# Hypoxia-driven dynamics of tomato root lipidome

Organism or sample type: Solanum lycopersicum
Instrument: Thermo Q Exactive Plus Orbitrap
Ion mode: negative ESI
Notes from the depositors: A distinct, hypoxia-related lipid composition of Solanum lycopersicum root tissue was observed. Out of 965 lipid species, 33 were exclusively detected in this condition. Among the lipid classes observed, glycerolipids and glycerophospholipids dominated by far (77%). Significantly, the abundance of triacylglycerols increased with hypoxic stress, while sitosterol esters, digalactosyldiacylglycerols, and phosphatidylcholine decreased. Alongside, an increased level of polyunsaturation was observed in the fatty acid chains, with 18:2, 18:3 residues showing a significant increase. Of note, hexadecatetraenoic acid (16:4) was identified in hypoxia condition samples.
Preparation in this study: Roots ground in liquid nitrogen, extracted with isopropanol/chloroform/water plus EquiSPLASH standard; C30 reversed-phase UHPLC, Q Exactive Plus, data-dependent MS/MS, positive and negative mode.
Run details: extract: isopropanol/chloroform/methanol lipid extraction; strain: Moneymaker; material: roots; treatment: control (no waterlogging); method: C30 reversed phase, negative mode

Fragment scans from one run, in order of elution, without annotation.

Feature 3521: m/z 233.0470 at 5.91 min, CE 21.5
<Mz>233.047 227.182 189.835 163.032 150.033 126.132 121.009 83.049 72.989 70.986 70.982</Mz>
<int>100 3 3 4 3 3 3 5 3 8 8</int>

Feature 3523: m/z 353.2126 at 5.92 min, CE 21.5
<Mz>353.212 263.210 260.887 55.940</Mz>
<int>100 3 3 2</int>

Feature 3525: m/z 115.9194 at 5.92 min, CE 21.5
<Mz>115.919 99.924</Mz>
<int>100 10</int>

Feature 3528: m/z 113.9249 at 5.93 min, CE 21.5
<Mz>113.925 97.930 69.998 68.994</Mz>
<int>100 11 15 17</int>

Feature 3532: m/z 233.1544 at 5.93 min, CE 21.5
<Mz>233.154 163.033 137.176 134.024 83.049</Mz>
<int>100 1 1 1 1</int>

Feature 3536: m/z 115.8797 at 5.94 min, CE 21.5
<Mz>115.877 99.924</Mz>
<int>5 100</int>

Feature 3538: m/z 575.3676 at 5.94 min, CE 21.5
<Mz>575.366 163.033</Mz>
<int>5 100</int>

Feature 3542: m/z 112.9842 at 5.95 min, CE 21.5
<Mz>112.984 68.994</Mz>
<int>10 100</int>

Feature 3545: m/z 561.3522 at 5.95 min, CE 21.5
<Mz>561.352 163.033 69.237</Mz>
<int>9 100 4</int>

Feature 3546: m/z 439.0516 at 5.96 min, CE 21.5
<Mz>325.059 162.025 112.984 68.994</Mz>
<int>100 5 78 8</int>

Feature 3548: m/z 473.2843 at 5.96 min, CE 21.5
<Mz>473.284 445.289 287.121 163.033 162.025 147.055</Mz>
<int>100 18 5 42 2 6</int>

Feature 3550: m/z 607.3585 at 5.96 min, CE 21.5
<Mz>561.353 337.601 313.391 204.493 163.033 127.708 97.268 74.356 70.495 70.491</Mz>
<int>29 9 9 8 100 8 9 7 44 14</int>

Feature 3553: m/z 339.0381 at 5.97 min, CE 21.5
<Mz>339.038 321.207 248.825 211.835 191.930 177.012 176.004 163.112 75.007 60.092</Mz>
<int>100 9 18 3 3 16 31 7 9 3</int>

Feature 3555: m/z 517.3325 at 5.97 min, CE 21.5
<Mz>517.333 499.340 447.686 361.239 276.333 163.112 103.084 74.087 72.973 70.980 61.928</Mz>
<int>100 1 1 3 1 2 1 1 1 1 1</int>

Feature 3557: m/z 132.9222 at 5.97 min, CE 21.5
<Mz>132.922 116.920 115.919 100.932</Mz>
<int>21 4 100 11</int>

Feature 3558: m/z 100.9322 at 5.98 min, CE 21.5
<Mz>100.932 100.925 100.899 99.924</Mz>
<int>100 22 1 26</int>

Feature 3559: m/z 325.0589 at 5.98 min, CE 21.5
<Mz>325.059 163.033 162.025</Mz>
<int>100 15 29</int>

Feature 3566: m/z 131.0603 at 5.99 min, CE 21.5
<Mz>131.060 113.925 99.924 98.938 87.044 85.065</Mz>
<int>100 71 22 5 8 3</int>

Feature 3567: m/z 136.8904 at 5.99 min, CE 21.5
<Mz>136.890 106.113 93.033</Mz>
<int>100 2 31</int>

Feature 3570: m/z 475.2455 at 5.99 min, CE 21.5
<Mz>163.032</Mz>
<int>100</int>

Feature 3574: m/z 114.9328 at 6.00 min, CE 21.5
<Mz>114.933 99.924 97.930 68.994</Mz>
<int>100 83 9 8</int>

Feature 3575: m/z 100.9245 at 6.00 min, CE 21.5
<Mz>100.925 83.929 70.947</Mz>
<int>100 2 5</int>

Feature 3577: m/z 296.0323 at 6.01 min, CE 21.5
<Mz>296.032 163.128</Mz>
<int>100 1</int>

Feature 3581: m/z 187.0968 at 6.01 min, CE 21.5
<Mz>187.097 169.086 159.893 159.101 158.892 147.006 143.898 142.898 125.096 113.925 99.924 97.930</Mz>
<int>100 4 12 3 13 3 8 4 50 8 5 4</int>

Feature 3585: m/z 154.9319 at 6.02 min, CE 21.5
<Mz>111.044 110.983 110.942 68.994</Mz>
<int>5 36 35 100</int>

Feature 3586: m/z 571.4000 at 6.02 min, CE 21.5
<Mz>337.043 332.123 163.032</Mz>
<int>24 25 100</int>

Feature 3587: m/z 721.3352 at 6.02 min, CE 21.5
<Mz>163.033 158.974 115.919 100.932</Mz>
<int>16 100 42 13</int>

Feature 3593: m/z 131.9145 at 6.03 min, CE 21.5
<Mz>115.919 100.932 99.924</Mz>
<int>100 5 6</int>

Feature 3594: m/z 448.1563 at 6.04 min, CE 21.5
<Mz>404.165 403.159 248.102 243.231 144.922 140.148 115.919 100.932 99.924 76.901</Mz>
<int>10 100 5 5 45 5 27 13 74 5</int>

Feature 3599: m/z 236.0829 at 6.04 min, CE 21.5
<Mz>236.083 190.928 178.041 176.024 174.009 166.968 145.930 103.919 100.998 91.930 87.924 70.898 70.894 70.892 62.966</Mz>
<int>39 20 100 71 23 11 18 58 17 27 14 60 17 13 13</int>

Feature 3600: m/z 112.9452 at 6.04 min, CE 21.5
<Mz>68.994</Mz>
<int>100</int>

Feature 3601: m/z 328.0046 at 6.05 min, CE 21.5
<Mz>328.004 165.978 165.025 164.036 164.021 163.029 162.025 140.186 135.098 118.971 83.049</Mz>
<int>22 100 10 6 10 9 16 4 4 5 5</int>

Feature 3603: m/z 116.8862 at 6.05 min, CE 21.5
<Mz>100.924 99.924</Mz>
<int>19 100</int>

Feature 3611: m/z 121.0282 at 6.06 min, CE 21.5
<Mz>121.028 94.029 53.935</Mz>
<int>100 3 2</int>

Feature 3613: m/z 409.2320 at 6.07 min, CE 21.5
<Mz>409.231 163.032</Mz>
<int>5 100</int>

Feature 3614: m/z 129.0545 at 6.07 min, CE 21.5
<Mz>129.055 99.924 85.028 84.984</Mz>
<int>41 100 26 37</int>

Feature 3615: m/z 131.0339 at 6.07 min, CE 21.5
<Mz>131.034 113.925 99.924 98.938 87.044 85.064 71.018</Mz>
<int>6 100 31 7 15 6 14</int>

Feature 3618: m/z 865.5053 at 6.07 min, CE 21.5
<Mz>865.506 847.495 701.465 696.076 382.915 323.223 305.212 231.281 163.033 159.976 158.974 147.055 115.919</Mz>
<int>100 12 6 4 4 4 5 4 89 4 14 11 11</int>

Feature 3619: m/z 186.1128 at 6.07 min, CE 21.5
<Mz>186.113 163.040 158.892 142.896 125.096 122.836 99.924 88.964 52.995</Mz>
<int>100 4 17 11 61 5 7 5 5</int>

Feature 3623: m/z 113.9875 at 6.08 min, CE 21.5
<Mz>113.988 97.930 69.998 68.994</Mz>
<int>13 67 83 100</int>

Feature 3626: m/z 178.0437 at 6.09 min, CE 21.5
<Mz>178.043 162.025 161.887 146.047 145.041 134.987 134.967 134.874 126.132 126.121 120.905 84.989</Mz>
<int>100 70 3 6 4 9 3 12 3 3 3 5</int>

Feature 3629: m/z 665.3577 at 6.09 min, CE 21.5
<Mz>665.357 656.800 465.181 427.370 163.033 158.974 130.835 115.920 73.931</Mz>
<int>100 2 4 2 1 5 2 2 6</int>

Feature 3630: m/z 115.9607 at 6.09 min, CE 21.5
<Mz>99.924</Mz>
<int>100</int>

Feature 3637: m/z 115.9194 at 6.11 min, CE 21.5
<Mz>115.919 99.924</Mz>
<int>100 11</int>

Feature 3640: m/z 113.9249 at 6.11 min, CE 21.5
<Mz>113.925 97.930 69.998 68.994</Mz>
<int>100 11 13 15</int>

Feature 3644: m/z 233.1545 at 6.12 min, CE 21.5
<Mz>233.154 163.032 90.915 83.049 57.025</Mz>
<int>100 2 1 2 1</int>

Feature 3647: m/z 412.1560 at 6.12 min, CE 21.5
<Mz>397.067 367.159 245.033 163.033 144.922 116.927 115.919 100.932 99.924 64.914</Mz>
<int>8 100 8 22 43 7 41 14 52 7</int>

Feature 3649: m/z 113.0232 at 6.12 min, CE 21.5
<Mz>68.994</Mz>
<int>100</int>

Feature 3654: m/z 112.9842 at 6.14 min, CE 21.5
<Mz>112.984 68.994</Mz>
<int>9 100</int>

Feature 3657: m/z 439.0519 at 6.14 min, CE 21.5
<Mz>325.059 162.025 112.984 69.007 68.994</Mz>
<int>100 5 82 38 9</int>

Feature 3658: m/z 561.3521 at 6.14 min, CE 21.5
<Mz>561.352 163.033</Mz>
<int>9 100</int>
